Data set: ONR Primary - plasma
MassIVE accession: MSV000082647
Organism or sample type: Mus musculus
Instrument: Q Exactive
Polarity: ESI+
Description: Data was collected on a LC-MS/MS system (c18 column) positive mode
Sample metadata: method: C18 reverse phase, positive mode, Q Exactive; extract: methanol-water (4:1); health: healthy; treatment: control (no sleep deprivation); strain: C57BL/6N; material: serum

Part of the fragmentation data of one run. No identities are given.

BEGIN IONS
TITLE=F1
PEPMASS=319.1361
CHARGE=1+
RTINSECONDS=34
86.0965 27
95.0851 2
115.0364 9
201.1240 3
227.0893 100
229.1186 4
290.8777 4
319.1362 75
END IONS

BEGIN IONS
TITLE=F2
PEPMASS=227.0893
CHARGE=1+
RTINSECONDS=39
70.9581 7
72.9373 15
84.9599 4
90.9476 4
95.0856 4
113.9636 8
169.0175 6
172.0056 5
172.9528 5
187.0275 25
202.9996 7
203.9383 6
205.0380 6
227.0890 100
END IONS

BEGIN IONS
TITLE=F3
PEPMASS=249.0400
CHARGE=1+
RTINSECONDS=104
84.9597 37
130.9790 17
144.9946 19
146.9740 6
148.9893 6
163.0054 18
174.9003 18
192.9106 29
203.0363 5
203.9377 6
221.0470 100
226.9226 15
226.9545 8
244.0637 17
END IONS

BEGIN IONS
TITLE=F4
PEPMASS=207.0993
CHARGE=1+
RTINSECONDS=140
84.9598 100
102.9702 10
120.9809 2
125.9862 30
143.9968 28
162.0076 2
167.0127 9
184.9691 4
190.0317 4
207.0992 12
END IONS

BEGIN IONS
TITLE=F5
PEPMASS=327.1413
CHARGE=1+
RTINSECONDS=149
89.0596 17
117.0546 15
133.0859 4
327.1413 100
END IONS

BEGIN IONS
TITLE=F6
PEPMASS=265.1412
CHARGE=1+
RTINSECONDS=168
76.0255 3
80.0495 4
84.0809 8
84.9595 3
153.0708 4
204.1735 5
213.7637 4
248.1264 4
265.1409 100
END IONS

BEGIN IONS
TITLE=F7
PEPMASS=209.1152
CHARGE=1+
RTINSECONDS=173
69.0451 8
84.9599 100
85.9634 9
86.9560 5
102.9704 9
125.9865 19
126.9899 6
143.9970 17
144.9999 4
149.0595 5
167.0126 6
186.9649 2
192.1023 7
209.1153 18
END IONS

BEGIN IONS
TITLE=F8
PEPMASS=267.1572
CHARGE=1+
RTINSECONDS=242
67.0546 3
71.0495 4
74.0999 4
81.0702 6
95.0854 9
99.0437 4
109.1013 3
140.8181 4
145.1016 5
175.0022 4
190.1226 4
226.8925 5
267.1565 100
END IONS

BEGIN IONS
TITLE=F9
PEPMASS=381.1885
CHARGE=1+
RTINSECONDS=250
59.9510 2
80.9480 2
98.8803 3
168.1493 3
205.0149 3
362.2335 17
363.2384 4
381.1874 100
END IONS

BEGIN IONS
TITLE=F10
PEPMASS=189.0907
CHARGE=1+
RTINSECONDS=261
105.9630 100
110.0084 4
116.9660 6
128.0192 18
131.0853 4
139.9820 13
149.9413 3
149.9527 20
151.0354 6
154.9689 4
163.1114 5
167.9632 10
167.9770 12
173.0956 4
END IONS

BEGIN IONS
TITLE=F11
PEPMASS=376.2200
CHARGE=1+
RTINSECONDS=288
132.0810 5
285.1381 9
311.1145 7
317.1792 64
329.1262 12
332.9289 5
335.1885 100
353.2005 7
358.2049 28
END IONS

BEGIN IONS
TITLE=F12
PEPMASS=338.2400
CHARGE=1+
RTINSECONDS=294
69.0702 8
84.9598 16
95.0853 8
107.0860 9
123.1151 9
232.9269 13
319.2458 16
338.2375 100
END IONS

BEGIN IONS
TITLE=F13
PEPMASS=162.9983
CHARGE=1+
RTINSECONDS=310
80.9314 13
80.9452 8
82.0140 31
100.0244 100
107.0853 5
116.9662 10
118.0349 22
121.9579 69
123.0403 23
139.9686 9
139.9820 30
140.0298 18
140.9725 6
141.0509 8
END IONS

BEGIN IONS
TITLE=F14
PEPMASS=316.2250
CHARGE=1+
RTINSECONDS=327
73.9857 4
83.0857 5
97.1015 5
109.1015 4
175.8610 5
246.1474 4
254.2481 5
275.1608 5
275.3394 4
316.2258 100
END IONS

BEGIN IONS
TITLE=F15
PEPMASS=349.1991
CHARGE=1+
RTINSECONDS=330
274.9059 3
285.1400 3
330.2786 22
331.2853 5
349.1987 100
END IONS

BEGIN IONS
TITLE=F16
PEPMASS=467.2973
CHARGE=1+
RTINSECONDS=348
59.0495 2
70.0212 2
116.9801 2
184.0724 3
467.2980 100
END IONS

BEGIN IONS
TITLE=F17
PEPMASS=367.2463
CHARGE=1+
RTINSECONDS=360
62.0606 1
81.0700 1
95.0853 1
135.1171 1
202.2045 1
231.0461 1
279.0480 1
327.0517 1
349.2787 1
367.2459 100
END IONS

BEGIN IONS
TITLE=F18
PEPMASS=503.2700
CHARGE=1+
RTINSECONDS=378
86.0965 5
467.2977 100
468.3009 11
503.2740 11
END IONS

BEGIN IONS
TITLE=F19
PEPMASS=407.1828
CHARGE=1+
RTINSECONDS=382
66.9162 1
129.0534 1
210.1605 1
227.0109 1
234.9510 1
235.9377 1
323.1320 2
325.1460 18
326.1478 1
343.1570 18
357.0247 1
366.1733 11
384.1587 3
407.1832 100
END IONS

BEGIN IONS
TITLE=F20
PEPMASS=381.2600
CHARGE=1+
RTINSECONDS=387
57.0702 1
59.0371 1
69.0700 1
80.1105 1
95.0855 2
104.1060 2
129.0480 2
130.0216 1
137.1052 1
145.0427 2
187.1480 2
283.1575 3
378.4263 1
381.2611 100
END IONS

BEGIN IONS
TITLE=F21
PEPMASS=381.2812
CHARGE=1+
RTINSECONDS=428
81.0699 7
109.9935 4
129.0475 21
145.0426 26
161.0231 4
321.2093 9
322.2132 4
339.2174 5
363.3205 6
381.2787 100
END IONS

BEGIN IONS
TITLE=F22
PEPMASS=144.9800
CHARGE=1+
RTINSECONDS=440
62.9295 22
103.9556 18
121.9661 100
131.9617 3
144.9822 14
END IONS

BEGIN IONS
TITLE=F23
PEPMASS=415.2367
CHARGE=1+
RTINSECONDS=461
119.0855 4
295.1934 6
313.2047 21
331.2154 8
336.2213 5
369.2313 2
376.3188 100
377.3222 49
378.3252 11
379.3275 3
END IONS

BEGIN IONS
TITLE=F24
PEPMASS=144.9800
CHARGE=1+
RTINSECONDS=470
62.9295 22
103.9555 20
121.9661 100
131.9617 3
144.9821 13
END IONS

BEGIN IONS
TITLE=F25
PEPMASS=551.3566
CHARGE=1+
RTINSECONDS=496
57.0703 5
69.0703 5
71.0858 5
81.0701 11
83.0855 6
89.0597 5
95.0853 16
97.1012 8
109.1014 7
129.0547 6
394.0670 4
435.2745 6
499.3842 5
551.3530 100
END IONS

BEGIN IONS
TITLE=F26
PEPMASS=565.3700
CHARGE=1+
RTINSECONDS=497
57.0704 3
67.0546 4
81.0702 3
95.0853 5
111.0441 4
129.0546 3
243.9399 3
331.1748 4
339.2498 4
340.2555 3
387.2215 3
489.7178 3
556.0075 3
565.3660 100
END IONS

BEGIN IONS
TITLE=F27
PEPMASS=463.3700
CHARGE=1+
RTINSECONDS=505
54.0262 33
57.0704 50
67.0546 70
80.9479 41
81.0704 42
95.0855 100
119.0856 80
121.1006 46
247.2435 47
331.0536 51
445.4055 72
END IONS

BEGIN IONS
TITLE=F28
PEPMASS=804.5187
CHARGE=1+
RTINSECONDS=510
59.0497 11
115.0364 19
184.0731 22
199.9749 29
223.9743 10
271.9958 45
381.2980 24
410.2102 7
431.1902 8
436.2231 10
464.2188 7
466.2313 8
538.2567 100
539.2540 10
END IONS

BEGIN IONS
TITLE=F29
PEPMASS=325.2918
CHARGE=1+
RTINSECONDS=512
57.0703 4
69.0702 3
75.0263 65
76.0259 2
93.0367 100
107.0523 8
116.0526 37
233.9000 7
243.8840 4
256.9153 3
261.8948 9
284.2945 34
284.9096 5
325.2918 38
END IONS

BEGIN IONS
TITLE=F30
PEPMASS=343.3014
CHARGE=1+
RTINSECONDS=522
55.0547 3
57.0704 5
75.0263 67
80.9481 4
83.0856 4
93.0367 100
95.0856 5
107.0525 4
116.0527 43
248.8239 3
283.2621 24
284.2646 6
297.8914 11
320.9084 4
END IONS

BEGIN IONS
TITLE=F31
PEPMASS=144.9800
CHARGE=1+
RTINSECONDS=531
62.9295 23
103.9556 24
121.9661 100
131.9617 4
144.9821 13
END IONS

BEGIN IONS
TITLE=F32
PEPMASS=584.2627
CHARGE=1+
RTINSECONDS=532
81.0700 4
89.0597 2
211.0872 5
227.1177 11
271.1074 5
286.1306 29
297.1220 5
299.1386 100
300.1426 4
301.1169 5
584.2654 6
END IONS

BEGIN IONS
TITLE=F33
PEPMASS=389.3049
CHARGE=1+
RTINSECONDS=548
57.0703 8
81.0699 7
109.0648 13
119.0854 4
135.0798 7
147.0801 7
161.0956 9
165.0902 13
177.0908 23
329.2832 7
347.2939 10
371.2943 52
372.2979 4
389.3078 100
END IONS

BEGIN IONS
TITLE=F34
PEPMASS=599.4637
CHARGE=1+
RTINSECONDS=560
59.0495 11
69.0703 4
81.0702 5
95.0852 3
105.1115 3
124.9982 3
138.0470 3
195.0999 11
599.4648 100
END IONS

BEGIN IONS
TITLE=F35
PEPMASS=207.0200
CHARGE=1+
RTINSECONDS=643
115.9641 100
116.9726 5
129.9796 2
133.9747 21
138.9800 2
156.9908 20
165.9909 6
184.0015 9
207.0174 6
END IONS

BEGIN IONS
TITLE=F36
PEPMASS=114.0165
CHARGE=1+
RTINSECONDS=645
74.0967 100
90.0009 92
96.0807 77
END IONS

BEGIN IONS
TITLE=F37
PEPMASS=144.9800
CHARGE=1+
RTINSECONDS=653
62.9295 23
103.9556 22
121.9662 100
131.9617 3
144.9822 14
END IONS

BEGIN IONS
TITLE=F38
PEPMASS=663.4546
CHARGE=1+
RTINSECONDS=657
57.0705 17
59.0496 4
115.9642 7
309.0048 4
327.0787 30
333.8581 4
341.1057 5
383.1396 46
433.7049 4
439.2026 53
440.2102 5
495.2656 100
551.3273 52
607.3926 20
END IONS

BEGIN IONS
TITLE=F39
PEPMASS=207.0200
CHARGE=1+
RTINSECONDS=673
115.9641 100
116.9725 4
129.9798 3
133.9746 19
138.9800 2
156.9908 19
165.9910 7
184.0015 9
207.0175 5
END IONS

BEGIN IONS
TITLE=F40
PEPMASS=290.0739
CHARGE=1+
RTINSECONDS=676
53.9784 5
83.1097 6
115.9640 7
121.9657 8
151.1241 7
163.0176 10
168.9998 6
265.0436 12
267.0589 100
290.0751 52
END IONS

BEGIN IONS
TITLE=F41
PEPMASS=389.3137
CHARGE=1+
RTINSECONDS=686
57.0464 4
115.9642 37
219.8737 6
222.9340 6
325.9752 10
389.3135 100
END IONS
